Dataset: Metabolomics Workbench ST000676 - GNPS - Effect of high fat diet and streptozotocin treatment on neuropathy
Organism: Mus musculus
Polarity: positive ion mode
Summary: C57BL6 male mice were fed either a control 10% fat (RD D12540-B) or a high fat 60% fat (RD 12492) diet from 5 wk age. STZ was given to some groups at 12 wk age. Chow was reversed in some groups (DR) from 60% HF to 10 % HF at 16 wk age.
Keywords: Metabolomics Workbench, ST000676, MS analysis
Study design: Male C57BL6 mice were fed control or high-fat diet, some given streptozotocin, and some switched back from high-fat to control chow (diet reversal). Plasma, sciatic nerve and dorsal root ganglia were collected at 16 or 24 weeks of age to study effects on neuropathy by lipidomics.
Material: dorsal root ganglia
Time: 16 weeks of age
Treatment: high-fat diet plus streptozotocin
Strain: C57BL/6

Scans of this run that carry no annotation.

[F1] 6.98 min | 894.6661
184.0733 9; 652.6472 5; 709.6105 42; 836.6129 100

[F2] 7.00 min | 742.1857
264.2698 25; 278.2821 6; 532.5286 4; 544.5428 13; 562.5586 48; 580.5586 4; 601.5180 12; 627.5352 12; 683.4915 24; 724.6108 100

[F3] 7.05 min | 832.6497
184.0730 14; 774.5975 100; 832.6426 52

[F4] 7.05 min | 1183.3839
289.1577 18; 614.3314 16; 887.5724 23; 1087.6731 15; 1120.3564 54; 1120.6813 44; 1139.3639 21; 1177.7158 18; 1178.0399 27; 1183.3761 100

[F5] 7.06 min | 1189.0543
937.1086 8; 993.6528 9; 1120.3665 27; 1120.6884 27; 1123.7472 7; 1173.2540 11; 1173.7474 7; 1183.3846 82; 1183.7128 100; 1189.0455 10

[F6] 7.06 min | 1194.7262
1120.3524 26; 1120.6801 33; 1139.3651 6; 1139.7010 7; 1177.7168 11; 1178.0406 12; 1183.3782 82; 1183.7126 100; 1189.0421 9; 1189.3900 14

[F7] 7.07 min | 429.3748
165.0910 16; 187.1160 5; 275.2018 5; 301.3304 17; 328.3553 3; 383.3368 5; 390.2861 7; 399.2960 12; 411.3492 3; 429.3730 100

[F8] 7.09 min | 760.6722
125.0005 6; 184.0733 100; 185.0763 33; 742.6304 12; 758.2010 6

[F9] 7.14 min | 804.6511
184.0728 13; 703.5460 5; 746.6049 100; 804.6562 24

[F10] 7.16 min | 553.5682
252.2688 5; 253.2720 5; 264.2686 47; 265.2722 51; 282.2801 7; 283.2812 7; 505.5161 4; 517.5164 15; 535.5267 100

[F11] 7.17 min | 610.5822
59.0632 4; 252.2684 6; 264.2688 30; 282.2801 4; 562.5585 8; 574.5530 28; 575.4975 4; 592.5663 100; 610.5765 47

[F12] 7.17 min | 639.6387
88.1138 100; 264.2692 51; 283.2627 83; 284.2662 42; 311.2813 22; 311.2945 47; 312.2956 44; 534.5164 58; 552.5232 39; 622.4185 42

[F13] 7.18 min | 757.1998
264.2674 46; 265.2701 57; 564.5563 20; 575.5524 19; 576.5673 100; 577.5664 57; 587.5374 33; 588.5463 54; 594.5851 55; 595.5812 63

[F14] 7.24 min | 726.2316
263.2310 14; 337.2785 35; 339.2916 100; 388.2664 17; 392.2985 34; 585.5067 54; 585.5278 28

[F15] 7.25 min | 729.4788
292.2998 6; 339.2890 100; 340.2929 97; 390.2769 90; 391.2808 86; 462.2984 12; 463.3016 16; 587.5396 12; 588.5428 94; 711.5518 15

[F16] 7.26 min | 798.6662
184.0727 6; 262.2529 6; 264.2678 7; 588.5687 5; 600.5666 35; 602.5876 3; 618.5773 39; 636.5901 7; 657.5748 6; 780.6321 100

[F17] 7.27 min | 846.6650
184.0726 11; 788.6146 100; 846.6647 26

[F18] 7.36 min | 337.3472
57.0721 1; 59.0646 16; 69.0691 1; 81.0707 5; 95.0832 5; 337.3490 100

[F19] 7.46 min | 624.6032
59.0636 8; 252.2657 2; 264.2675 16; 353.2702 2; 379.2852 3; 548.5446 2; 576.5683 6; 588.5716 12; 606.5817 52; 624.5991 100

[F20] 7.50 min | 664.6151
439.2101 6; 440.2086 11; 495.2669 18; 496.2692 42; 551.3218 11; 552.3303 46; 608.3934 45; 628.5974 6; 646.6101 95; 664.6192 100

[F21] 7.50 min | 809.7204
262.2527 6; 263.2559 4; 264.2679 12; 265.2715 8; 610.5944 3; 611.5945 17; 628.6020 9; 629.6052 49; 647.6166 8; 791.6566 100

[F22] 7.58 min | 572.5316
264.2699 11; 299.2559 29; 299.2776 4; 313.2710 49; 537.4858 100; 555.4309 7; 555.5303 9; 572.5295 12

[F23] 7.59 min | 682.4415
440.2051 6; 441.2088 5; 496.2684 17; 497.2708 18; 552.3302 19; 553.3335 28; 608.3925 19; 609.3958 50; 664.4543 13; 665.4564 100

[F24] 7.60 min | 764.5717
102.1283 27; 495.2632 9; 551.3277 14; 607.3892 23; 663.4514 75; 764.5683 100

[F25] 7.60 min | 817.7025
184.0725 18; 185.0751 7; 186.0767 5; 602.5873 5; 620.5961 53; 632.5667 11; 638.6066 100; 782.6679 4; 800.6566 86

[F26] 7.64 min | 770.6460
264.2675 17; 572.5753 9; 590.5831 39; 608.5952 6; 752.6379 100; 770.6379 74

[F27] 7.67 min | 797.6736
264.2676 11; 265.2712 7; 599.5928 13; 616.6059 6; 617.6012 39; 635.6183 6; 656.5757 9; 779.6529 100

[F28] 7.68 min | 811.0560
284.2928 5; 630.6138 76; 648.6234 100; 649.6356 6; 751.5747 3

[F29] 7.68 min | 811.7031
184.0727 15; 630.6122 11; 631.6177 59; 648.6251 16; 649.6270 100

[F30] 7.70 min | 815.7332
124.9995 5; 184.0724 100; 185.0753 48; 186.0769 20; 797.6766 15; 813.0797 7

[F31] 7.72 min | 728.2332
337.2722 5; 339.2885 100; 390.2752 49; 392.2902 7; 462.2965 7; 587.5379 31; 710.5407 3

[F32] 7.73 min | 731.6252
308.3013 8; 339.2889 100; 340.2928 100; 392.2921 66; 393.2958 63; 462.2971 8; 463.3004 10; 589.5521 6; 590.5568 65; 713.5637 11

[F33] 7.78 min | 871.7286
184.0727 16; 686.6118 3; 813.6823 100; 871.7269 19

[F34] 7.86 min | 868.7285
59.0635 3; 264.2684 3; 612.6036 3; 630.6166 13; 648.6309 2; 792.6701 30; 810.6798 9; 868.7319 100

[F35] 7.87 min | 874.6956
184.0734 10; 689.6429 68; 816.6486 100

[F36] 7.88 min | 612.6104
264.2677 32; 313.2748 58; 339.2894 61; 577.5171 100; 595.5273 8; 612.6054 32

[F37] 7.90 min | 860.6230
184.0743 4; 640.6213 8; 675.6229 100; 802.6865 6; 860.6256 42

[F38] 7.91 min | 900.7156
184.0733 8; 715.6603 12; 842.6603 100

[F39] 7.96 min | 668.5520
211.1455 5; 266.2759 9; 311.3052 5; 312.2996 7; 385.2717 59; 649.6534 5; 650.6299 100; 651.5352 9; 651.6613 5; 668.5455 92

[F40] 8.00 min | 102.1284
58.0677 4; 60.0472 88; 60.0839 19; 84.0838 3; 102.1285 100

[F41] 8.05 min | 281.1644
121.0281 4; 123.0339 5; 149.0237 59; 150.0270 77; 151.0282 100; 205.0892 3; 206.0882 6; 207.0916 16; 281.1659 20

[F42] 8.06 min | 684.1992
207.0340 2; 221.0846 4; 266.9976 2; 281.0549 3; 341.0216 18; 355.0689 9; 400.9967 1; 429.0869 23; 489.0521 2; 684.1993 100

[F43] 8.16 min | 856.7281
184.0724 87; 264.2668 8; 618.6142 16; 658.6412 18; 659.5989 10; 676.6513 21; 780.6664 40; 796.5523 11; 798.6935 9; 838.6968 100

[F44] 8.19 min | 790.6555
184.0715 12; 185.0758 2; 491.3720 8; 493.3848 8; 517.3893 3; 575.5072 1; 601.5190 6; 605.5471 17; 649.6052 3; 790.6592 100

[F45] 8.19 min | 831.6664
184.0728 9; 265.2699 6; 631.6195 9; 632.6221 9; 633.6242 20; 649.6262 9; 650.6348 12; 651.6362 23; 813.6867 95; 831.6768 100

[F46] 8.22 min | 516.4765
338.3779 87; 424.4813 16; 516.4778 100

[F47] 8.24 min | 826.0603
262.2505 14; 263.2525 7; 264.2692 6; 627.6278 11; 645.6337 50; 646.6384 6; 663.6362 7; 664.6497 12; 766.6037 7; 807.6865 100

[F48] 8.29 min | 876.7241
184.0731 11; 689.6401 5; 690.6450 8; 691.6467 48; 818.6619 100

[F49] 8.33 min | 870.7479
59.0632 8; 124.9997 4; 184.0724 100; 264.2674 9; 614.6203 9; 632.6310 36; 650.6397 6; 794.6831 82; 812.6940 26; 867.9116 13

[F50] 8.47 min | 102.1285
58.0691 3; 60.0478 92; 60.0845 26; 74.0990 3; 102.1287 100

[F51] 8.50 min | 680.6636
263.2371 6; 381.2989 10; 383.3144 71; 407.3147 100; 409.3297 11; 495.2642 16; 551.3239 19; 575.5011 99; 607.3890 24; 663.4521 76

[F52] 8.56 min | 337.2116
59.0635 100; 93.0708 3; 337.2123 48

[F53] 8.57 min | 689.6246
59.0634 56; 149.0261 32; 184.0787 18; 305.2447 35; 425.3516 55; 545.4991 31; 601.5082 81; 601.5325 81; 631.5850 100

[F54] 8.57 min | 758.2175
184.0726 5; 281.0527 12; 326.9730 4; 341.0149 7; 355.0716 6; 367.3182 3; 415.0331 5; 429.0804 5; 503.1102 11; 758.2161 100

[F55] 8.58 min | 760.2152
184.0728 100; 281.0520 6; 283.0494 5; 369.3363 56; 392.2893 21; 397.3665 5; 492.3472 6; 505.1084 7; 619.6022 20; 760.2228 98

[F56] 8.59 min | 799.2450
184.0709 18; 391.2739 27; 392.2955 26; 525.4196 18; 579.5160 17; 636.6124 19; 658.6425 29; 780.6629 31; 781.6766 100; 799.2343 52

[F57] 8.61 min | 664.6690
264.2671 14; 341.3042 9; 440.2058 14; 495.2650 16; 496.2628 47; 552.3301 50; 606.6205 9; 608.3909 69; 646.6479 57; 664.6734 100

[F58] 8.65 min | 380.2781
60.0836 5; 102.1282 100; 149.0218 6; 205.0829 3

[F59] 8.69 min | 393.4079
149.0228 54; 150.0264 46; 151.0277 26; 167.0331 5; 168.0355 8; 169.0380 5; 280.1648 6; 281.1649 4; 376.2582 15; 393.4073 100

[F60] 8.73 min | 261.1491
98.9752 100; 99.9780 57; 141.0032 17; 159.0295 18; 159.9930 12; 160.0060 9; 160.0376 12; 226.1489 7

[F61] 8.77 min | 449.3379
59.0626 56; 321.2105 9; 449.3400 100

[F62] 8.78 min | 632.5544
264.2629 4; 354.4099 100; 614.6147 4; 632.5563 10

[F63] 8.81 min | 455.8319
321.2096 100; 407.3156 26; 455.8290 39

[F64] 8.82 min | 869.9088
184.0738 69; 684.5948 26; 686.6112 30; 764.6911 100; 810.6050 58; 826.5654 25; 844.6692 33; 846.6830 23; 866.6644 16; 867.7014 20

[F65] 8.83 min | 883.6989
184.0735 10; 711.6271 7; 835.6155 11; 872.7057 100; 873.7056 3; 883.6944 29

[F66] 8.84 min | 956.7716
184.0721 8; 873.7112 25; 873.7648 3; 898.7233 100; 956.7748 28

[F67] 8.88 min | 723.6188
59.0642 12; 495.2711 11; 551.3243 15; 607.3842 14; 632.6287 13; 663.4514 100; 705.6699 7; 705.6985 7; 706.5017 46; 723.6201 89

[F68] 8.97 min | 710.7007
408.3165 33; 409.3261 23; 410.3331 25; 411.3487 27; 413.3519 20; 436.3547 13; 604.5305 22; 605.5309 36; 605.5531 20; 710.7054 100

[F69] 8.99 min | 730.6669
339.2879 38; 392.2921 20; 452.5190 100; 589.5491 6

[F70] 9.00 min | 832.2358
184.0731 4; 221.0853 4; 281.0500 7; 355.0685 19; 429.0848 4; 503.1074 4; 689.6428 6; 690.6447 43; 691.6483 62; 832.2350 100

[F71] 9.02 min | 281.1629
121.0271 4; 149.0237 61; 150.0260 84; 151.0280 100; 206.0881 9; 207.0912 19; 281.1650 20

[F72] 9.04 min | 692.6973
59.0630 9; 301.1416 14; 302.1439 10; 413.2635 30; 414.2702 48; 577.5169 54; 634.6453 6; 674.6277 2; 675.4798 2; 692.7021 100

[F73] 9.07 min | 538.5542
282.3136 4; 300.3188 3; 324.3244 2; 338.3817 3; 492.5461 39; 492.5774 5; 520.5397 13; 521.5128 3; 521.5416 2; 538.5562 100

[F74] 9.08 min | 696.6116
395.3141 5; 397.3318 22; 409.3286 7; 423.3490 37; 577.5187 41; 581.5289 12; 591.5266 9; 660.6572 6; 678.6754 24; 696.6061 100

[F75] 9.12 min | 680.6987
439.1992 6; 495.2618 23; 551.3241 28; 607.3848 31; 622.6494 5; 663.4511 100; 680.6946 10

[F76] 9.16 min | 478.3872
88.1131 100; 478.3876 91

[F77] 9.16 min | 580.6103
59.0647 5; 301.1408 91; 302.1431 100; 517.4624 6; 534.5938 5; 548.5570 5; 548.5785 13; 563.5630 7; 580.6134 89

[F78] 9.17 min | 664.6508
440.2001 4; 495.2651 11; 496.2642 27; 551.3289 9; 552.3270 26; 577.6071 12; 607.3988 5; 608.3919 42; 646.6597 16; 664.6489 100

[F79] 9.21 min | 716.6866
59.0634 13; 339.2937 1; 360.3552 2; 378.2910 1; 434.3235 1; 609.2491 1; 640.6292 4; 699.6024 7; 714.4131 1; 716.6912 100

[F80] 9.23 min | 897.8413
184.0727 6; 207.9985 4; 615.4886 5; 692.6593 6; 712.6307 7; 714.6400 10; 792.7350 72; 838.6369 22; 897.8434 100

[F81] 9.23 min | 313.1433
65.0401 4; 91.0541 57; 149.0221 100; 205.0831 27; 212.1296 3; 278.0346 4; 281.2460 6; 313.1442 33

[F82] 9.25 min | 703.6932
184.0739 6; 313.2776 3; 339.2912 4; 348.3305 3; 364.2522 2; 466.5316 3; 562.5463 3; 605.5439 3; 685.5632 4; 703.6915 100

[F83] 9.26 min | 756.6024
337.2411 17; 397.3008 1; 478.5368 3; 573.4774 1; 636.5366 2; 696.5825 22; 697.4777 2; 738.6205 1; 739.6674 1; 756.6005 100

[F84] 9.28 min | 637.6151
268.2990 40; 269.3009 30; 286.3077 6; 287.3112 5; 368.3878 13; 369.3918 17; 549.5780 4; 550.5817 13; 564.6079 25; 619.6558 100

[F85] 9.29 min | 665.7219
102.1281 31; 496.2758 9; 497.2675 16; 552.3281 6; 553.3398 9; 564.6064 95; 578.6228 24; 592.6360 8; 609.3923 25; 665.7152 100

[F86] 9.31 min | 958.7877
184.0731 6; 301.1407 4; 680.6205 14; 900.7386 100

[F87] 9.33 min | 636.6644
88.1137 1; 268.2994 17; 286.3101 3; 368.3864 6; 548.5779 3; 549.5787 13; 578.6157 2; 618.6488 26; 636.6663 100

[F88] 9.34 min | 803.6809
59.0630 4; 184.0724 4; 413.2679 100; 413.4540 4; 662.6074 9; 688.6392 5; 743.6221 4; 803.6889 88

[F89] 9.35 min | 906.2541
221.0885 3; 281.0527 4; 341.0208 5; 355.0693 11; 400.9993 2; 415.0361 2; 429.0924 21; 717.6719 2; 900.7454 9; 906.2592 100

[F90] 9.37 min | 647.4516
59.0627 2; 291.1118 2; 347.1790 2; 369.4289 1; 441.2956 3; 589.5947 1; 591.4030 1; 647.4551 100

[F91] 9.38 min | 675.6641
360.3519 15; 640.6271 100; 675.6646 14

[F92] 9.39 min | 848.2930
184.0760 11; 221.0844 11; 295.1003 8; 369.1277 7; 371.1145 6; 662.5978 6; 662.6253 10; 663.6203 30; 761.5914 7; 848.2946 100

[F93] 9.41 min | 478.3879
88.1126 100; 478.3865 86

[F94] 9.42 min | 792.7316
480.5634 1; 605.5438 2; 606.5490 2; 607.5534 11; 651.5314 6; 691.6431 2; 734.5620 2; 757.6279 1; 775.6351 2; 792.7325 100

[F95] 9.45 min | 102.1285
57.0743 1; 58.0681 7; 60.0474 39; 60.0842 32; 72.0818 1; 74.0978 4; 102.1287 100

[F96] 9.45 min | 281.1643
121.0280 4; 122.0332 3; 123.0311 3; 149.0219 60; 150.0267 71; 151.0281 100; 206.0883 7; 207.0911 19; 281.1661 21

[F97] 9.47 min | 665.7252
88.1138 9; 480.5447 4; 481.5555 5; 497.2726 7; 553.3289 5; 578.6211 100; 607.6818 4; 609.3987 7; 665.7213 39

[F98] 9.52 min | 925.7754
820.7661 27; 865.5680 1; 925.7697 100

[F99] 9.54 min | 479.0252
88.1136 100; 89.1170 12

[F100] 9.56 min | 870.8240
184.0730 4; 480.5495 100; 592.6392 13; 870.8178 11

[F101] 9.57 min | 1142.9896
480.5495 100; 1142.9912 68

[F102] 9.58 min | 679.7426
88.1133 10; 592.6376 100; 679.7429 23

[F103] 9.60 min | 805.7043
59.0619 17; 321.2074 38; 407.3167 21; 413.2679 18; 414.2780 13; 415.2694 11; 690.6453 83; 745.5979 100; 747.7646 7; 788.6271 14

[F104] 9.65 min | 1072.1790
480.5489 100; 1053.8862 4; 1054.8961 3; 1072.1771 27

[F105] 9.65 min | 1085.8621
494.5641 45; 1085.8621 100

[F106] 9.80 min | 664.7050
284.2949 8; 440.2050 10; 495.2666 17; 496.2691 34; 552.3300 27; 606.6501 62; 608.3948 39; 629.6586 9; 647.6842 8; 664.7088 100

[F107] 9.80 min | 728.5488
292.3028 3; 338.2022 3; 339.2883 33; 390.2747 20; 392.2863 2; 450.4868 2; 450.5055 3; 587.5414 15; 710.6026 3; 728.5582 100

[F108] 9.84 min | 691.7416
301.1411 33; 413.2657 100; 590.6179 3; 604.6384 19; 691.7446 18

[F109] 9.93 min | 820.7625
522.4614 56; 523.4623 69; 546.4586 59; 547.4621 84; 548.4724 62; 549.4772 73; 574.4891 67; 575.4932 100; 577.5087 65; 803.6945 46

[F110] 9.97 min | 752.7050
339.2906 36; 361.2760 6; 453.4297 42; 709.5067 4; 717.6776 100; 735.6760 4; 735.7056 4; 752.7016 56

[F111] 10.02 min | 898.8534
508.5798 42; 597.4843 10; 598.4881 31; 599.4956 60; 600.5024 86; 601.5065 91; 602.5192 31; 603.5217 33; 863.7364 12; 881.7460 100

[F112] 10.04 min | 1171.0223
508.5797 100; 1171.0244 78

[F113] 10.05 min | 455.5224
283.3172 3; 300.3257 59; 301.3291 100; 356.3870 6; 357.3904 15

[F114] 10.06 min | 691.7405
88.1152 3; 282.3243 4; 301.1407 14; 394.3701 4; 413.2652 45; 576.6453 3; 604.6418 61; 673.6943 3; 691.7422 100

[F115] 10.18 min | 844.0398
58.0679 9; 184.0747 100; 203.1754 11; 547.4676 67; 551.5059 18; 573.4804 14; 577.5447 18; 659.5843 54; 659.5946 20; 825.6709 22

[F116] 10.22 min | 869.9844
184.0685 22; 573.4987 100; 575.4834 42; 597.4649 12; 597.4930 31; 599.4856 35; 599.5243 12; 685.6154 29; 685.6400 19; 853.7328 23

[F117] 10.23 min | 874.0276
573.4866 40; 574.4895 65; 575.5010 73; 576.5042 100; 577.5169 25; 578.5201 43; 599.5017 59; 600.5050 92; 602.5203 47; 856.7451 81

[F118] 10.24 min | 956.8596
74.0975 1; 88.1132 1; 102.1283 13; 184.0723 1; 599.5043 1; 601.5126 1; 953.7985 1; 956.8513 100
